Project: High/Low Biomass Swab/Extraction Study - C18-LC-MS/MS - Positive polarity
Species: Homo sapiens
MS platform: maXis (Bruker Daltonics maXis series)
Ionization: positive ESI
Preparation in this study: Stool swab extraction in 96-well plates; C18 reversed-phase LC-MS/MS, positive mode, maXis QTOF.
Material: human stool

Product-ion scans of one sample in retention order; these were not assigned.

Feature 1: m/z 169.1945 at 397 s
85.097|793
93.057|745
105.035|507
109.073|428
126.968|999
139.039|904
151.098|682
164.000|333
164.036|618
165.997|555

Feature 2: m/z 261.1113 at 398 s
102.063|670
109.097|516
158.081|999
160.981|626
177.091|604
203.034|615
230.147|659
242.983|647
243.138|505
255.058|681

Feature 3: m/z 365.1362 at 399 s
86.096|51
174.083|45
211.170|58
243.092|48
250.125|44
326.117|40
343.077|42
344.965|54
363.282|45
365.135|999

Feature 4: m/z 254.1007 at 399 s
95.085|257
99.080|217
105.049|224
149.130|220
172.097|999
209.109|217
213.008|220
219.222|217
249.057|242
254.099|970

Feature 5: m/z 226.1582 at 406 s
123.084|296
126.974|300
134.104|371
151.105|287
162.005|393
184.115|385
191.103|274
212.145|486
214.063|274
226.158|999

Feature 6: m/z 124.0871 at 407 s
83.063|131
107.066|99
112.948|8
121.911|41
124.088|999

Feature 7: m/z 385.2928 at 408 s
135.114|192
171.899|202
198.011|186
206.158|236
227.128|189
338.348|164
339.295|164
340.182|167
343.103|211
385.291|999

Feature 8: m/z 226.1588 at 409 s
100.122|250
109.066|269
169.083|259
178.964|349
183.105|236
189.061|259
196.124|283
207.143|344
212.145|490
226.159|999

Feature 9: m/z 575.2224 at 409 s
224.041|375
224.110|382
241.010|382
261.109|402
284.067|396
337.108|999
338.106|684
365.134|577
365.176|442
507.114|375

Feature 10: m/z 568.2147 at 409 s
162.056|313
172.096|326
255.106|262
335.221|309
337.043|271
337.106|999
338.048|313
338.110|669
381.999|343
523.233|284

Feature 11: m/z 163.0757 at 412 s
102.946|400
105.033|358
135.089|441
146.970|227
152.090|427
163.079|999

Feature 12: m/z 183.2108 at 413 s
87.056|452
97.971|359
105.035|435
140.977|384
142.915|376
142.974|461
143.966|521
151.064|632
159.968|999
165.091|487

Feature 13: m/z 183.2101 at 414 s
105.033|388
131.002|394
140.989|500
141.956|473
147.071|381
159.098|473
159.966|394
162.005|999
180.019|394
181.072|427

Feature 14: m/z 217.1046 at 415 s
109.073|459
113.966|556
132.987|387
133.971|556
141.058|459
145.081|653
158.084|419
185.061|403
191.130|419
217.103|999

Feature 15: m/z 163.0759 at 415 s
105.033|520
117.957|219
123.102|208
140.833|99
143.994|182
147.085|323
163.073|999

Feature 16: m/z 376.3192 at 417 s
131.164|259
209.121|379
228.052|272
239.915|317
244.165|245
285.207|285
313.207|250
319.996|299
360.132|339
376.318|999

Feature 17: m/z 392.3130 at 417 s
178.103|367
233.076|303
247.135|404
251.013|287
262.179|276
267.016|260
276.194|441
288.001|287
351.249|276
392.310|999

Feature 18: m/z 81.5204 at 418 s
77.826|379
79.016|999

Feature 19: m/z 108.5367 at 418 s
79.016|624
86.004|999
99.937|770

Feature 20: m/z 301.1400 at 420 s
109.104|511
155.148|526
167.808|473
169.049|374
217.081|366
235.105|473
253.251|435
257.218|374
283.183|374
301.138|999

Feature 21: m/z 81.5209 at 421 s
79.018|999

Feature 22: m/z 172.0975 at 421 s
112.047|706
114.096|930
125.970|655
126.979|999
129.978|844
131.933|758
144.986|207
155.108|741

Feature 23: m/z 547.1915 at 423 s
164.918|203
233.079|389
265.019|221
267.151|418
312.251|203
317.221|235
337.043|232
337.108|999
338.110|453
356.366|210

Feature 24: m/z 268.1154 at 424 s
94.073|524
97.064|643
101.064|574
116.062|514
173.103|554
184.977|495
186.112|999
212.145|682
225.203|841
268.112|544

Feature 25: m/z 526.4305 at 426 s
133.088|541
212.091|346
217.085|270
249.043|262
267.153|250
295.137|254
327.225|258
337.105|999
509.399|591
526.437|304

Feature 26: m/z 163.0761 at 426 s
135.969|197
163.077|999

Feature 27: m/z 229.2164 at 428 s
97.101|335
103.073|390
105.037|347
107.043|341
149.058|402
175.152|426
193.158|341
203.152|487
211.179|347
229.214|999

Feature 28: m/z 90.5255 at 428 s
79.016|331
85.520|313
85.963|337
86.126|264
86.179|257
86.288|165
87.506|159
88.023|999
88.524|466

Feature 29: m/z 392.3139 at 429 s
105.035|379
140.075|490
177.118|385
187.149|411
203.113|392
235.080|418
262.180|999
369.932|418
377.325|588
390.756|392

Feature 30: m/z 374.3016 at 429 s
175.036|105
195.126|122
214.066|109
261.112|161
303.194|130
305.206|144
312.089|128
313.246|112
332.213|111
374.303|999
